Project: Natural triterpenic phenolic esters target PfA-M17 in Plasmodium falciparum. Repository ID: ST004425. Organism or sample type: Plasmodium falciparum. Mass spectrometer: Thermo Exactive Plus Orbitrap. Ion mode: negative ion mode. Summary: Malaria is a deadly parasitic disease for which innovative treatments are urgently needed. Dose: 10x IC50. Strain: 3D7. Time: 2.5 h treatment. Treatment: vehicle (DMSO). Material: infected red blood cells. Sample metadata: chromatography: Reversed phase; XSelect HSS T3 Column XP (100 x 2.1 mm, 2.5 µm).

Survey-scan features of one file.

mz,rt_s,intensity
265.067,234,1.7e6
189.051,234,1.3e6
292.059,234,6.7e5
230.006,234,6.1e5
217.002,234,5.3e5
119.035,234,5.1e5
114.019,235,8.3e5
137.040,236,4.5e6
87.045,236,4.3e6
141.017,237,1.6e6
174.956,237,7.4e5
137.040,237,4.6e6
115.003,237,2.2e6
87.045,238,4.2e6
88.040,238,3.5e6
187.108,238,8.5e5
114.019,238,7.8e5
115.003,239,2.3e6
132.032,239,3.9e6
132.033,239,7.3e5
114.019,240,5.8e5
137.040,240,2.9e6
217.002,241,7.8e5
322.088,242,7.1e5
214.033,243,1.8e6
96.969,243,5.7e5
88.040,243,1.9e6
146.045,243,1.1e6
171.041,245,3.6e6
87.045,246,4.3e6
189.051,246,2.8e6
137.040,246,1.4e6
116.928,246,1.4e6
146.046,246,9.9e5
132.027,246,6.1e5
115.003,247,6.9e5
87.045,248,3.6e6
96.969,249,6.8e5
141.016,250,3.2e6
155.001,250,5.8e5
87.045,251,4.6e6
174.956,251,7.1e5
116.928,252,1.5e6
160.935,252,5.7e5
141.016,252,3.6e6
87.045,254,4.4e6
116.928,254,1.4e6
228.062,254,6.0e5
341.146,255,1.1e6
87.045,257,4.6e6
219.077,258,6.4e5
119.035,258,5.4e5
87.045,258,4.9e6
228.062,258,6.3e5
246.072,259,2.2e6
87.045,260,4.9e6
87.045,262,5.1e6
141.017,262,4.4e6
87.045,263,4.8e6
119.035,264,5.2e5
87.045,267,5.1e6
141.017,267,4.5e6
119.035,267,5.8e5
87.045,268,4.9e6
132.030,268,2.5e6
141.017,269,4.4e6
132.030,269,2.8e6
96.969,270,8.8e5
87.045,273,5.3e6
203.067,273,1.1e6
155.001,273,7.5e5
360.115,273,5.7e5
87.045,276,4.9e6
132.030,276,1.6e6
119.035,276,5.6e5
116.928,277,1.6e6
87.045,278,5.2e6
119.035,279,6.0e5
87.045,280,4.7e6
141.017,280,4.4e6
87.045,282,5.3e6
141.017,282,4.8e6
116.928,282,1.6e6
141.017,284,4.7e6
547.120,284,2.0e6
96.969,284,1.0e6
87.045,285,5.4e6
87.045,285,5.3e6
87.045,287,5.4e6
141.017,289,4.5e6
87.045,290,5.1e6
141.017,291,4.6e6
119.034,291,5.6e5
87.045,291,5.4e6
233.077,291,8.5e5
87.045,294,5.1e6
141.017,296,4.5e6
87.045,297,5.3e6
119.035,297,6.2e5
141.017,302,4.8e6
116.928,302,1.7e6
132.030,304,6.3e5
467.034,311,2.0e6
290.099,311,9.7e5
116.928,312,1.6e6
141.017,312,3.9e6
333.059,315,1.1e6
231.098,321,9.7e5
272.088,324,1.4e6
179.056,324,2.3e6
141.017,325,4.4e6
141.017,327,4.8e6
258.038,329,2.6e6
141.017,332,4.6e6
425.080,333,6.0e5
223.019,334,5.8e5
141.017,336,4.6e6
135.030,336,5.4e5
174.956,337,6.5e5
196.054,338,1.4e6
277.053,338,1.1e6
141.017,339,4.7e6
135.030,345,2.1e6
155.001,345,6.8e5
176.056,350,5.9e5
141.017,351,4.9e6
438.235,351,5.9e5
247.093,354,3.0e6
141.017,354,4.9e6
267.072,354,9.9e5
201.025,354,7.4e5
141.017,356,4.7e6
208.912,356,7.4e5
141.017,358,5.2e6
217.002,358,2.6e6
249.977,358,8.7e5
418.832,358,7.3e5
223.019,358,7.3e5
232.975,358,7.2e5
141.017,360,4.9e6
119.035,362,5.6e5
141.017,364,4.2e6
119.035,365,5.2e5
87.045,366,4.6e6
155.001,366,8.0e5
164.071,369,6.1e5
87.045,370,4.6e6
164.071,370,2.2e6
141.017,371,4.0e6
96.969,371,2.5e6
96.969,373,4.4e6
87.045,374,4.6e6
116.928,376,1.1e6
246.074,376,1.1e6
284.030,379,9.5e5
147.045,379,5.4e5
165.074,379,3.7e6
140.976,380,9.2e5
262.048,380,3.0e6
178.972,383,2.3e6
116.928,385,1.5e6
216.928,385,2.1e6
314.905,385,1.4e6
174.946,385,8.8e5
160.935,385,6.7e5
156.990,385,5.5e5
135.030,386,6.2e5
140.976,387,1.7e6
119.035,387,6.7e5
194.941,387,5.1e5
87.045,387,4.8e6
135.030,387,7.1e5
194.941,389,8.6e5
87.045,390,4.9e6
135.029,391,7.1e5
216.928,392,1.8e6
98.974,392,1.0e6
510.858,392,7.0e5
158.925,392,5.6e5
116.928,393,1.7e6
196.894,393,1.4e6
412.881,393,1.3e6
87.045,393,5.3e6
194.942,393,1.2e6
140.976,394,2.3e6
164.071,394,5.5e5
174.946,394,8.2e5
220.942,396,8.5e5
139.980,396,5.2e5
196.894,396,1.4e6
156.990,396,1.1e6
141.016,397,1.6e6
194.941,397,1.3e6
195.050,398,2.7e6
245.042,399,8.7e5
98.973,400,1.6e6
196.950,401,2.5e6
194.941,402,1.3e6
119.035,402,9.5e5
194.951,404,1.1e6
140.976,404,2.7e6
98.973,404,1.8e6
220.942,404,8.3e5
122.966,404,8.1e5
196.950,405,3.1e6
98.973,405,2.0e6
245.042,405,1.3e6
194.941,406,1.8e6
196.894,406,1.4e6
292.914,406,7.4e5
119.035,406,1.1e6
141.016,406,9.8e5
194.965,406,6.1e5
158.925,406,5.6e5
140.976,407,2.9e6
294.927,407,2.5e6
119.035,408,1.0e6
196.894,409,1.2e6
178.940,409,6.4e5
156.990,410,2.0e6
98.973,411,2.2e6
122.966,411,8.0e5
119.035,412,1.1e6
194.942,413,3.4e6
98.973,413,2.4e6
292.914,413,1.6e6
139.980,413,6.9e5
194.949,413,2.8e6
292.929,413,1.2e6
176.939,413,6.9e5
174.946,414,5.4e5
196.950,414,3.8e6
140.976,415,2.9e6
116.928,415,2.2e6
292.916,415,1.5e6
96.976,416,9.9e5
96.963,416,7.7e5
194.965,416,5.6e5
98.973,417,2.7e6
96.967,417,1.6e6
156.990,417,2.3e6
178.972,418,1.0e6
194.870,418,6.6e5
119.035,418,1.1e6
194.941,419,3.6e6
98.973,419,2.6e6
176.931,419,8.6e5
116.928,420,1.9e6
178.940,420,8.9e5
194.926,420,7.9e5
158.925,420,7.1e5
194.966,420,6.5e5
206.085,420,6.5e5
292.914,421,1.2e6
481.090,421,5.1e5
220.942,422,1.0e6
196.950,423,4.8e6
158.925,423,8.3e5
176.932,424,7.3e5
423.091,424,1.2e6
156.990,425,2.2e6
429.057,425,8.8e5
325.114,425,8.6e5
178.972,426,9.2e5
174.946,426,5.4e5
194.950,426,3.9e6
98.973,427,2.9e6
116.928,427,1.9e6
195.020,427,5.5e5
119.035,428,1.2e6
98.973,428,2.9e6
194.965,429,6.2e5
156.990,429,2.3e6
247.093,430,2.9e6
292.929,430,1.7e6
176.939,430,1.0e6
139.980,430,9.0e5
304.114,430,5.8e5
345.069,430,1.4e6
220.942,430,1.1e6
140.976,431,4.1e6
130.944,431,5.9e5
194.941,432,4.0e6
292.915,432,1.8e6
176.932,432,9.7e5
194.926,432,8.3e5
116.928,433,1.8e6
358.002,433,8.6e5
130.944,433,6.4e5
196.950,434,4.2e6
454.975,434,5.2e6
220.942,435,1.2e6
552.952,435,9.8e5
176.056,436,1.1e6
139.980,436,1.0e6
176.931,438,8.4e5
300.908,438,5.2e5
194.941,439,4.9e6
292.914,439,2.1e6
194.870,439,1.0e6
293.926,439,9.9e5
178.940,440,1.4e6
139.980,440,1.5e6
158.925,440,1.2e6
156.990,441,5.1e6
392.904,441,1.5e6
294.927,441,5.0e6
684.829,441,1.7e6
496.862,442,6.2e5
586.853,442,5.2e6
220.942,442,1.3e6
194.952,442,1.2e6
176.939,442,1.1e6
194.872,442,8.7e5
194.927,442,7.4e5
122.966,443,1.6e6
132.946,443,7.4e5
292.934,443,5.6e5
121.969,444,5.6e5
119.035,444,1.5e6
139.980,445,1.3e6
194.926,445,8.6e5
194.953,445,1.2e6
141.016,446,9.4e5
176.932,446,9.3e5
292.931,446,2.0e6
103.040,446,8.4e5
89.024,447,8.1e5
116.928,448,1.8e6
122.966,448,1.5e6
178.972,448,1.5e6
261.028,448,9.6e5
211.001,448,5.7e5
103.040,449,1.1e6
130.944,449,7.6e5
226.144,449,5.4e5
193.035,450,8.7e5
139.980,450,8.4e5
216.928,450,1.7e6
314.905,450,1.2e6
89.024,450,9.0e5
211.001,450,8.4e5
177.040,450,7.2e5
153.103,451,8.4e5
204.123,451,7.4e5
372.080,452,5.2e5
274.104,452,1.4e6
178.972,453,2.6e6
174.946,453,7.5e5
158.118,453,6.4e5
110.975,453,6.3e5
349.053,454,8.5e5
484.986,455,8.0e5
121.031,455,5.4e5
387.009,455,4.2e6
402.091,456,1.8e6
177.040,456,7.6e5
150.056,457,1.1e6
285.254,457,5.9e5
103.040,457,8.7e5
288.217,457,8.1e5
304.229,459,1.1e6
326.988,460,2.6e6
172.134,460,7.2e5
141.017,460,4.3e6
155.001,460,5.4e5
160.935,460,5.1e5
217.002,461,1.5e6
132.946,462,9.0e5
219.087,462,7.6e5
289.213,463,3.8e6
272.088,463,1.6e6
100.040,463,5.8e5
229.082,463,5.3e5
132.946,464,2.5e6
280.239,465,1.0e6
171.006,465,3.4e6
134.943,465,9.6e5
265.168,466,3.4e6
134.894,466,1.0e6
132.946,466,3.7e6
177.040,466,1.5e6
214.113,466,1.4e6
250.157,466,1.3e6
134.894,466,1.2e6
316.215,466,1.1e6
174.956,466,9.2e5
154.928,466,9.0e5
286.134,466,8.1e5
197.807,467,5.4e6
195.810,467,4.5e6
319.043,467,8.0e5
249.173,467,7.7e5
270.139,467,7.4e5
284.155,467,7.2e5
195.042,467,6.9e5
92.928,467,5.2e5
132.946,468,3.2e6
326.064,468,8.9e5
119.035,468,8.4e5
